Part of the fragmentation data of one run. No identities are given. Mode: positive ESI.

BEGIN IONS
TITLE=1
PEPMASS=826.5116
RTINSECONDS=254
101.0693 11
200.1832 11
211.1415 10
227.1756 15
263.1366 9
284.1294 10
369.2010 8
389.2010 9
397.2066 19
398.2080 8
404.9629 8
449.7228 8
463.2068 9
468.2474 12
484.7577 10
486.2558 100
487.2562 34
488.2346 8
599.3417 32
736.4579 9
737.4546 16
826.5098 10
END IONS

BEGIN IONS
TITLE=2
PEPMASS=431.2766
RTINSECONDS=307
81.0681 15
84.0818 14
99.9572 15
115.0474 16
119.0876 16
121.0965 14
123.0828 17
123.1158 15
133.0984 34
135.1204 14
181.1273 15
193.1196 13
197.1264 13
207.1331 14
209.0343 15
214.1684 15
233.0926 15
241.1367 15
355.2622 23
397.2791 13
429.2652 14
431.2760 100
END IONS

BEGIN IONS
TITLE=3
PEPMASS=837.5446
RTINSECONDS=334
95.0464 7
235.1060 7
240.1436 8
279.1926 7
313.1774 7
340.7662 7
355.2607 31
356.2650 11
373.2728 24
374.2740 10
392.6843 8
419.2026 7
426.3212 12
428.2456 7
429.2615 85
430.2635 17
431.2043 6
431.2738 100
432.2795 20
433.2872 8
501.0775 7
671.3027 7
END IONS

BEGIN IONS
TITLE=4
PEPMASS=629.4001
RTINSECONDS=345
110.0789 8
120.0779 14
123.0476 9
163.1729 9
183.1630 9
187.1458 8
191.1746 8
208.1387 9
211.1003 8
212.1326 9
229.1581 9
255.1134 9
257.1081 9
286.8510 9
307.7523 9
341.2402 9
362.1970 8
431.2544 9
446.1512 11
463.2670 8
472.1833 8
629.3992 100
END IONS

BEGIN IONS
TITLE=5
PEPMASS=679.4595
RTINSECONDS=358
86.0971 10
120.0844 12
140.1483 9
148.0436 9
151.0775 9
156.0683 9
161.9714 11
175.0625 9
201.1266 11
347.2445 9
364.2996 9
368.2218 10
369.2563 9
380.2231 9
393.1378 9
435.1642 10
449.3647 12
493.1446 9
533.1234 9
582.2379 9
596.1777 9
679.4577 100
END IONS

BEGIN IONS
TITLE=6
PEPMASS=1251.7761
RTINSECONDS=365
204.0803 17
339.2048 16
435.2434 15
471.2207 100
472.2312 33
474.2348 12
620.0536 13
677.3370 15
803.5337 12
825.3767 12
825.5222 42
826.5213 23
843.5046 14
858.4481 14
861.4955 33
861.6837 13
862.5043 36
863.5196 29
864.6447 16
873.7814 12
958.0129 17
1193.8252 18
END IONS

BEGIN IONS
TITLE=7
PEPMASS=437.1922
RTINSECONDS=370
84.0800 10
119.0604 5
121.1037 5
131.0012 5
136.0717 5
147.1137 4
148.1064 4
159.1276 4
175.0781 4
201.0249 4
222.9236 4
303.1204 8
304.1809 4
310.1523 4
320.8434 4
323.1263 4
335.9980 5
359.6700 5
360.2508 4
392.0543 4
400.2123 4
437.1917 100
END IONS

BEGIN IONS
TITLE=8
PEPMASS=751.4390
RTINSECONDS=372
84.0801 8
247.1718 5
262.3072 6
276.0496 6
279.2460 6
304.6703 5
323.1945 5
335.2189 5
342.3021 5
367.1812 5
408.1374 6
415.2239 6
429.1103 5
437.1930 100
437.2560 10
437.2835 5
438.1987 42
439.2010 6
501.3449 5
528.1093 6
543.3104 5
708.0201 5
END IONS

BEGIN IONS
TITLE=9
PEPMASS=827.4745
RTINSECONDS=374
158.1063 6
185.0132 9
201.1209 6
235.1124 7
253.1392 8
289.2159 6
370.2004 7
410.2567 6
430.2166 6
437.1917 100
437.2541 8
438.1964 27
439.1980 12
440.1937 6
441.1936 7
441.2604 6
448.2446 6
470.2414 7
490.2883 6
506.1502 7
546.3358 6
547.2562 7
END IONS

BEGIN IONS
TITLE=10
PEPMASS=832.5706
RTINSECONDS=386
97.1021 12
216.0182 11
216.0660 12
229.0467 11
274.1373 13
284.2945 11
299.2607 37
300.2614 27
356.2440 12
372.4565 12
379.2120 12
422.2677 22
422.8929 12
423.9334 13
424.2707 14
437.1927 46
437.2642 15
438.1997 27
440.2761 100
441.2820 38
442.3759 12
702.3296 12
END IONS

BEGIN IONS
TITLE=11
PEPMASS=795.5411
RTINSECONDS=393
76.0221 14
95.0834 14
119.0865 12
120.0843 13
133.0993 12
137.1313 12
150.1383 13
234.1714 15
309.1312 16
334.1388 14
337.1725 12
343.9886 14
403.1848 14
439.3582 12
443.0200 13
481.3762 14
507.2732 15
605.9733 13
655.1775 15
708.0889 12
792.4406 17
795.5400 100
END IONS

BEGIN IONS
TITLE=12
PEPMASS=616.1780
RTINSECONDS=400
103.0515 11
120.0757 15
157.1007 13
159.0952 10
206.1675 13
266.9217 11
268.0624 11
300.0697 11
334.8626 10
360.1155 12
382.1833 11
401.3511 11
407.3510 13
436.2682 15
441.0936 10
459.2437 14
479.3202 11
518.2341 12
548.2939 12
559.1600 12
614.1724 13
616.1746 100
END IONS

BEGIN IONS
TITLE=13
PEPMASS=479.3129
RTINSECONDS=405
81.0671 17
93.0666 15
95.0911 20
99.0491 17
108.0899 17
109.0987 14
120.9628 14
122.0199 16
123.9068 15
125.0079 19
136.9335 15
163.0458 18
169.1920 14
191.1028 17
211.8054 15
258.9631 15
275.1585 15
325.2131 18
368.9811 15
417.2393 16
433.2315 15
479.3144 100
END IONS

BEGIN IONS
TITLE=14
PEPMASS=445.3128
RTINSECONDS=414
68.9398 10
93.0186 14
95.0875 13
113.1005 14
119.0843 13
121.0971 10
137.0940 12
172.1003 11
175.1544 12
177.0882 10
191.1440 16
194.0987 9
195.0692 9
205.2406 11
209.1147 10
221.0341 14
259.1198 10
305.1630 10
322.3514 10
332.8318 11
387.2241 11
445.3130 100
END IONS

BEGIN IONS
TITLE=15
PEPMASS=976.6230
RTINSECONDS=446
88.0372 10
115.0858 9
160.0443 9
215.1892 9
224.0173 9
303.9316 11
341.3005 17
341.3485 10
342.3015 11
414.1471 10
441.2978 8
464.3123 23
482.3218 100
483.3198 32
526.2880 9
537.4067 9
547.2373 10
550.1988 10
568.3964 10
597.2263 16
599.1760 10
599.2148 9
END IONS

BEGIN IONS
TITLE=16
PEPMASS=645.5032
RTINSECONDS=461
140.0705 7
146.0932 8
167.1373 8
223.1492 7
225.1521 7
231.1270 9
299.1126 7
323.2582 11
324.2921 7
325.1805 7
328.3535 7
332.1791 8
342.0443 7
343.2247 20
345.2358 100
345.2967 10
346.2407 40
349.2625 7
437.2061 7
497.0583 8
539.3830 7
642.4749 7
END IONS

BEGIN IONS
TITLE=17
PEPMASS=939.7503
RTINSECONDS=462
176.9690 5
261.1652 7
316.1039 5
339.2253 5
341.2286 8
343.2193 6
345.2371 7
355.2051 5
357.2260 8
358.2403 6
375.2348 5
376.2406 5
455.3168 5
456.3269 7
597.2694 5
635.3829 5
637.4677 9
638.4732 6
639.4857 100
640.4929 44
641.4832 14
642.4962 8
END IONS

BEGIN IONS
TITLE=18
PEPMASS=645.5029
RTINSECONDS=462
132.1012 11
177.0909 8
221.0431 9
247.2405 7
257.2513 7
258.0459 7
265.2716 7
279.1629 7
305.1040 7
318.0723 7
332.1867 7
341.3061 7
343.2160 11
345.2346 100
346.2435 19
355.1904 8
357.2727 7
360.9456 7
361.2251 7
413.2615 7
487.2776 9
645.5051 8
END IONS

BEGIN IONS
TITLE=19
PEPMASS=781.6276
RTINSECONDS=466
94.0780 8
164.9192 6
175.0807 7
225.0716 7
251.1629 7
293.0789 8
319.2325 10
321.2388 100
321.3141 8
322.2404 49
323.0298 7
323.2102 9
323.2533 99
324.2140 7
324.2583 31
359.0293 7
368.1604 7
470.3400 6
481.3632 20
482.3694 17
609.8496 6
778.5458 10
END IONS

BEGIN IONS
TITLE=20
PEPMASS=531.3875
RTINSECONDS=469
83.8907 12
104.1198 16
111.1159 18
112.0524 12
134.9981 13
143.0151 43
155.0098 14
161.0242 14
171.1136 14
173.0197 16
188.0676 13
212.0371 14
222.0670 14
237.1223 15
341.3075 14
344.2212 14
373.2436 13
381.3094 13
443.2547 20
495.2616 15
529.3026 15
531.3880 100
END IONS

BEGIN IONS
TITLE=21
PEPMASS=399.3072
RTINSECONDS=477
121.0600 12
135.1112 11
138.1247 9
147.1138 11
151.1459 11
158.0712 8
173.9988 10
175.1492 9
213.1035 10
248.9375 11
268.1538 9
270.1202 8
277.2133 9
291.2206 10
297.3141 12
315.1895 8
337.2236 11
343.2295 10
356.2327 8
379.3242 10
397.0533 16
399.3093 100
END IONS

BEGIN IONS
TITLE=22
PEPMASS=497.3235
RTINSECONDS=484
59.0909 13
81.0654 14
83.0896 20
83.1041 13
97.1100 14
98.9819 71
114.0518 15
116.9938 13
136.9987 13
141.0936 16
155.0086 100
155.0725 14
173.0169 17
179.1364 13
190.9325 13
230.0496 16
265.1836 14
283.0323 13
296.2903 13
337.1507 16
455.3047 14
495.2569 14
END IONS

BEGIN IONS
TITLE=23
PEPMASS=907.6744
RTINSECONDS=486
58.0154 6
111.1116 7
131.0023 5
203.0623 7
269.0269 6
276.1586 7
300.9897 6
301.1587 6
308.0138 7
338.2685 6
373.2741 7
376.7464 6
391.2796 7
448.5181 6
464.3157 7
465.3326 100
466.3384 30
467.3460 10
468.3293 6
483.3200 6
483.3591 12
506.4408 7
END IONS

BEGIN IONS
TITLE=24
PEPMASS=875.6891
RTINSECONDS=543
184.0735 8
242.2742 8
280.8429 7
293.2053 8
301.2244 8
364.9336 8
393.9503 9
449.0700 9
449.3403 100
449.4275 10
450.3442 62
451.3533 12
467.3485 75
467.4135 12
468.3501 48
470.9315 8
471.3587 9
490.3698 12
491.3616 9
537.3932 16
571.1964 8
705.5314 8
END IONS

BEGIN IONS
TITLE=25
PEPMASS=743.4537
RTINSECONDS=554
84.0783 11
177.1174 12
184.8927 11
206.0447 11
242.2896 10
243.1754 11
322.3125 10
353.1780 10
361.2253 13
381.2955 21
382.2998 12
383.2205 100
383.2989 12
384.2207 24
385.2173 15
385.2616 13
455.1310 9
478.1761 12
571.2486 10
627.3373 11
741.5463 10
743.4603 10
END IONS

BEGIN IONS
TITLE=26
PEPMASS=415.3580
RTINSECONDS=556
98.9761 12
109.0636 9
109.0989 9
110.9546 11
123.0786 9
137.1315 12
151.0743 100
152.0796 16
161.1353 10
165.0893 11
176.0847 13
191.1049 29
192.1087 9
193.1117 9
200.1526 9
206.1220 10
225.1169 10
255.1963 10
271.2144 14
337.1657 11
357.1531 10
361.3164 11
END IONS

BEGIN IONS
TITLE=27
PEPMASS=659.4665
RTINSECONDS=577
107.9639 16
209.0746 15
211.0915 17
252.8830 14
269.8754 14
272.9735 13
286.8173 14
313.2727 13
323.1251 15
325.1129 13
362.2914 16
412.1552 12
414.2807 13
421.1141 13
427.2798 13
495.2640 39
506.1859 12
551.3269 17
586.3942 13
602.4700 14
607.4108 14
659.4669 100
END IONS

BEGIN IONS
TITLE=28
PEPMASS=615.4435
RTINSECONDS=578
87.0404 16
145.0885 17
163.0029 14
170.0725 13
177.1572 14
200.9520 15
208.1646 14
226.1858 14
251.2358 15
267.1167 13
281.1762 13
344.1991 14
413.3145 14
445.2869 14
471.2804 15
479.2506 13
531.3718 13
537.9124 14
571.3866 19
594.3787 14
611.8749 15
615.4453 100
END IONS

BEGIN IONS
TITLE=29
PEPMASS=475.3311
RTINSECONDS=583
184.8835 12
188.1060 12
194.9890 11
202.1174 16
209.1955 12
212.1471 11
216.0154 14
216.1396 16
225.9287 12
242.1443 13
244.1638 15
258.1483 10
258.1840 100
259.1894 22
276.1423 12
283.3135 12
405.3514 11
429.3577 15
431.2048 20
455.3517 11
473.3011 11
473.3412 22
END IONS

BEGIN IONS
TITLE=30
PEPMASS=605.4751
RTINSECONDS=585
87.0441 15
93.0666 15
151.0873 17
168.0666 13
203.0878 14
225.0659 12
273.1049 12
281.1360 11
290.1328 13
305.2883 15
307.2241 24
308.2302 15
321.2516 12
347.2889 14
351.2007 16
371.1859 13
485.1870 12
603.4045 53
603.4400 20
603.4564 34
603.5586 15
605.4722 100
END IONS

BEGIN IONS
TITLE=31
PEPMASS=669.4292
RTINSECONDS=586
87.0439 14
108.0816 10
174.1221 8
200.1228 17
203.1246 20
227.1313 8
229.1465 8
258.1631 9
261.1636 14
302.8527 8
319.2124 12
345.2321 8
361.3044 8
415.2270 10
475.2865 10
484.3682 8
502.3066 7
517.8173 9
554.4126 8
568.2020 8
666.4698 7
669.4289 100
END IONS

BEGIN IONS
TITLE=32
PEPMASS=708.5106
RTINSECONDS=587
131.0387 17
169.9349 22
207.0473 17
239.0883 20
244.9454 16
328.1989 17
363.2757 18
481.2496 16
495.2649 52
496.2706 30
551.3244 79
552.3311 41
553.3195 23
607.3907 100
608.3964 55
610.3803 24
618.8122 18
656.0426 18
663.4455 73
664.4521 66
666.4294 18
705.4562 19
END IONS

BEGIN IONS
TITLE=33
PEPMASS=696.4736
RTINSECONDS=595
87.0454 82
115.0731 50
117.0949 55
171.0590 45
185.1133 51
200.1233 59
203.1278 76
229.1407 100
233.0929 45
233.1721 46
234.1776 50
250.1970 49
258.1599 55
319.2045 63
376.2644 45
377.2466 58
457.2710 49
531.3030 49
607.3905 80
665.4596 46
670.9175 49
696.4749 58
END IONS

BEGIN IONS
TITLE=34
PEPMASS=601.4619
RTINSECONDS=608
125.0979 8
177.1147 10
194.1182 11
225.1285 9
237.0059 9
256.9741 8
267.0840 10
273.1278 8
284.8109 9
323.2659 12
371.1571 8
412.1834 8
424.2650 10
432.7912 10
434.2606 10
543.3984 9
563.2235 10
588.3309 8
591.1259 11
598.3054 9
599.3026 14
601.4595 100
END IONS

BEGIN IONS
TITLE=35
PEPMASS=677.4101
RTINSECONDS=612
108.0860 10
115.0752 12
195.1364 10
242.8535 10
245.9768 10
256.1055 10
261.7093 14
410.2292 10
412.9434 10
425.8192 11
439.2063 15
495.2671 32
505.0739 13
505.3599 11
551.3287 38
552.3298 10
607.3881 100
608.3977 21
611.8856 9
663.4551 35
664.4503 14
677.4069 47
END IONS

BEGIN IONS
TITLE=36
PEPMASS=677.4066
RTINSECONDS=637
67.0647 11
87.0442 14
147.0056 13
206.8961 12
215.1516 12
271.0787 11
299.2027 12
311.0709 11
423.7579 14
429.1973 13
487.3441 12
490.2359 11
531.2712 13
539.3151 11
551.3369 15
585.5287 11
587.4881 14
645.3394 11
674.5631 21
675.4455 23
675.6082 11
677.4082 100
END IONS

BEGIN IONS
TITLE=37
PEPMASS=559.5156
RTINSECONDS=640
107.0736 12
107.9640 10
119.0824 10
140.9592 9
163.0029 11
177.1123 9
185.8959 8
216.9134 8
246.8722 8
269.8724 10
279.1168 9
317.1447 8
319.1444 8
416.4040 8
440.2593 8
457.2968 9
483.3808 10
513.4492 8
515.3253 12
557.4409 10
557.4822 8
559.5129 100
END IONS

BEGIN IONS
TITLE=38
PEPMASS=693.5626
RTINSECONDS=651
99.0808 14
107.9660 12
111.0405 12
179.1711 17
242.8521 15
251.1507 13
315.1934 13
341.2881 12
343.2225 14
353.2650 13
354.1352 12
358.1492 14
360.0138 12
372.2305 15
395.8506 14
411.3044 12
472.3174 13
636.3818 13
690.4676 15
690.5024 24
691.4615 46
693.5622 100
END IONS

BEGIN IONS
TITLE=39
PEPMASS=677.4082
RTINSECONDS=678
60.0730 14
176.0321 14
191.0676 14
198.9957 13
208.8940 14
216.9209 15
225.0157 14
227.0150 13
250.1377 13
254.8822 12
270.9743 14
320.0793 16
351.2275 19
359.2059 13
373.2596 13
393.1583 12
396.9870 14
479.4341 12
486.3534 13
551.3384 12
675.4649 19
677.4119 100
END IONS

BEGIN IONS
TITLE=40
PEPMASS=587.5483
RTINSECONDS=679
118.0931 12
158.9124 11
158.9675 11
164.9273 11
176.0610 13
245.9517 12
246.9378 11
252.8675 12
255.1581 10
270.9315 12
301.0832 11
323.1577 10
348.8915 13
361.1425 10
371.1632 11
389.1871 11
407.0784 11
421.2288 11
423.1485 11
487.8358 13
584.5672 11
587.5484 100
END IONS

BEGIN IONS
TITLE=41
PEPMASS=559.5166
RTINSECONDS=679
93.0706 12
95.0815 9
107.9681 9
135.0005 16
164.0299 11
176.0662 10
190.9740 9
226.9459 9
248.9348 10
251.0185 13
328.8444 9
371.2342 11
375.2859 11
434.1121 10
461.3697 10
465.0147 10
473.3969 10
476.2832 9
499.2514 10
513.3856 9
557.4408 19
559.5164 100
END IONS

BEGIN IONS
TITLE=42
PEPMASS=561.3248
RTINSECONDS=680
106.9501 15
163.0079 13
176.0688 13
184.8835 14
190.9684 13
216.9186 13
222.9774 12
244.9363 14
277.2070 17
282.2783 27
295.0839 12
299.0823 14
371.1741 17
411.2762 15
499.6110 14
512.8585 12
536.3690 14
538.1337 13
557.9057 14
559.3862 65
559.5143 100
561.3246 81
END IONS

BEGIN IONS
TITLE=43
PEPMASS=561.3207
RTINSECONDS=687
150.9307 11
158.9598 11
183.8385 12
185.1588 16
201.0050 12
222.8795 11
254.2056 17
287.1501 14
298.9681 14
306.9641 11
310.3307 13
335.1019 11
363.1956 12
385.1064 14
391.2828 13
415.1867 15
416.2365 12
436.9774 11
515.4580 13
559.3818 40
559.5111 100
561.3214 86
END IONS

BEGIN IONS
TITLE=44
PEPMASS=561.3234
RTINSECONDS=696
109.0987 15
134.0159 12
162.0498 11
165.0419 15
172.9803 12
181.1025 14
276.9685 12
279.6979 12
291.9096 12
310.3102 12
331.3576 12
337.2747 13
345.6682 12
354.9695 12
502.8549 12
503.2829 14
505.6805 13
515.3174 41
558.9105 12
559.3774 100
559.5121 92
561.3275 93
END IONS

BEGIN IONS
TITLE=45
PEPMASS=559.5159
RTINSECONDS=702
90.9521 16
107.9639 21
132.9916 16
158.1414 16
162.1056 16
193.0093 15
216.9200 20
218.9116 17
226.9487 21
284.2612 14
339.1541 14
342.2876 16
352.8830 16
370.8855 14
383.0076 15
464.3245 15
472.3346 15
493.4539 15
539.5211 19
557.4399 19
557.4846 26
559.5164 100
END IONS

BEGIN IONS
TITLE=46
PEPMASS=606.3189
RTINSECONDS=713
87.0444 16
125.1006 13
129.9560 13
135.0023 14
164.0353 13
175.0368 16
184.8840 12
200.1164 14
203.1292 22
230.9800 18
244.2033 18
250.9719 13
299.3135 13
309.3246 13
317.0427 12
386.6548 14
404.7885 12
429.2889 14
502.3130 12
603.4058 40
604.3999 15
606.3236 100
END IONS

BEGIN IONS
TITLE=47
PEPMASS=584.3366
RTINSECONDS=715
100.0202 8
101.0041 11
144.0837 8
154.0668 54
155.0723 8
156.0858 9
172.0788 72
173.0835 10
225.1072 9
247.0932 15
271.0916 25
310.2554 67
311.2579 24
347.0886 39
348.0993 8
349.0922 8
355.2724 12
409.3265 37
410.3222 15
508.3336 18
582.3692 7
584.3330 100
END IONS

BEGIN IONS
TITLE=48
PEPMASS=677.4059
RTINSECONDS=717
80.9508 10
195.9642 11
200.9882 10
216.9217 20
224.9344 11
226.9453 11
301.0272 11
321.0464 11
329.2222 10
331.1547 10
344.9549 10
370.0546 11
374.9962 13
395.4583 11
404.9945 10
410.7595 10
430.9855 10
494.9688 10
533.3154 11
606.3152 12
640.9117 10
677.4104 100
END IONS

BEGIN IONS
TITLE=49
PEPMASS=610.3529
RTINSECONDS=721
77.0394 14
87.0461 25
118.0303 13
154.0703 40
172.0804 40
225.1070 15
230.0632 24
272.1399 13
336.2702 29
337.2727 19
347.0860 69
348.0941 21
435.3410 37
437.3314 13
462.3386 14
462.3662 14
509.8059 12
513.5065 13
588.9048 14
608.3182 19
608.4165 100
610.3517 90
END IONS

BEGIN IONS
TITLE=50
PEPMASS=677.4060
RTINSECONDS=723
176.0684 12
213.0046 15
216.9451 13
218.9230 19
219.0642 12
245.1132 13
262.9931 12
270.9656 13
274.8813 13
354.9691 15
366.4307 15
385.1418 12
398.8255 13
415.1424 13
521.0652 13
523.8414 12
548.9400 13
611.5246 18
633.5002 13
653.4631 12
675.4382 12
677.4044 100
END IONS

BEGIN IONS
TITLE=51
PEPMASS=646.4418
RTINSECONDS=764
80.9509 58
87.0460 94
98.9859 62
140.9804 58
193.1254 57
217.0041 67
222.1234 74
223.8896 79
226.9468 80
242.9214 76
274.9260 62
316.2141 59
351.2233 66
380.2389 66
392.1179 75
394.7478 76
455.0803 63
486.7385 62
511.1718 100
512.0170 58
644.5012 60
646.4368 71
END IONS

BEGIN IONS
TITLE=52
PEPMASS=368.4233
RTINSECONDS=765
70.0967 7
76.9574 9
85.1001 7
90.9784 8
95.0852 5
109.0986 7
114.9961 5
132.9868 6
156.1848 7
166.0981 6
188.1054 5
197.1765 9
229.7509 6
232.1132 7
274.7231 6
280.1532 6
285.7204 6
324.3232 17
325.3279 21
327.2341 5
352.3821 7
368.4219 100
END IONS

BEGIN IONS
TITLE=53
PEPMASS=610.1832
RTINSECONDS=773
100.0686 11
107.9639 19
135.0056 10
150.0493 16
165.1161 10
191.0150 13
208.0297 10
221.0839 22
222.0865 11
239.0948 33
240.0895 13
281.0501 17
285.0092 47
299.0606 27
344.9742 21
355.0688 100
356.0714 25
357.0685 23
373.0861 14
400.9717 10
418.9934 17
419.9951 15
END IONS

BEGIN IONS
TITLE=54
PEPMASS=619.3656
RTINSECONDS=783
157.1332 14
218.9982 15
220.9932 15
222.9847 16
233.9923 14
236.9664 17
329.1205 15
331.1089 15
339.1470 16
410.9943 15
445.2829 18
515.3287 14
537.3863 21
538.4116 21
557.8779 16
573.3593 48
581.3228 16
615.4947 14
616.5456 19
617.3388 15
617.4014 14
619.3636 100
END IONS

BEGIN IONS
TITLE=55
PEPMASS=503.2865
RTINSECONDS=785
136.0821 16
235.0987 9
291.1616 10
309.1299 14
339.0318 12
339.2331 8
341.1874 10
353.2401 17
365.1714 9
375.2303 10
411.2868 9
427.2418 8
444.3338 10
444.7655 10
445.3735 13
457.2794 18
457.3802 15
458.2862 21
501.1571 12
501.3416 16
501.4063 8
503.2848 100
END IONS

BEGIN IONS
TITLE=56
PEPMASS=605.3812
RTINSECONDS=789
113.8799 17
117.0885 9
180.1595 8
184.8834 13
185.8849 12
200.9519 9
208.9396 8
213.1007 11
216.9246 14
261.0757 8
377.2676 9
379.7543 10
427.8431 12
431.8739 9
438.2591 8
537.3904 100
538.3956 41
539.3897 16
539.4526 15
540.3909 14
603.4103 26
603.5001 9
END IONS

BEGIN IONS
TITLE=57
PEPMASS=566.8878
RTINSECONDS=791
90.9738 24
124.0883 13
158.9620 47
161.1351 11
174.9573 15
206.8873 12
226.9518 100
227.9545 17
229.9290 14
230.9701 11
277.0347 14
282.1000 12
282.2770 13
284.3000 13
294.9443 12
295.1656 13
310.3102 12
371.1456 12
372.8134 12
384.8262 20
434.9070 12
466.2795 14
END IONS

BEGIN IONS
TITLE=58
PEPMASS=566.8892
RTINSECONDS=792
85.0309 8
85.9075 6
90.9736 20
107.9663 8
135.0008 10
156.9865 7
158.0069 9
158.9637 66
159.9644 15
160.9717 7
162.0428 7
176.2012 8
184.8840 8
201.9626 6
226.9527 100
227.9507 8
294.9398 7
309.3281 7
362.9256 7
454.2168 7
494.7544 10
552.2357 7
END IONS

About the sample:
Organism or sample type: Mus musculus
Instrument: maXis
Preparation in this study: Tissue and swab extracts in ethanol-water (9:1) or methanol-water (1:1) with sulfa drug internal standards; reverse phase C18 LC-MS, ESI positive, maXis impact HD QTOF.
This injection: extract: methanol-water (1:1); health: healthy; genotype: specific pathogen free; sex: female; method: extraction methanol-water (1:1); C18 positive ESI
Title: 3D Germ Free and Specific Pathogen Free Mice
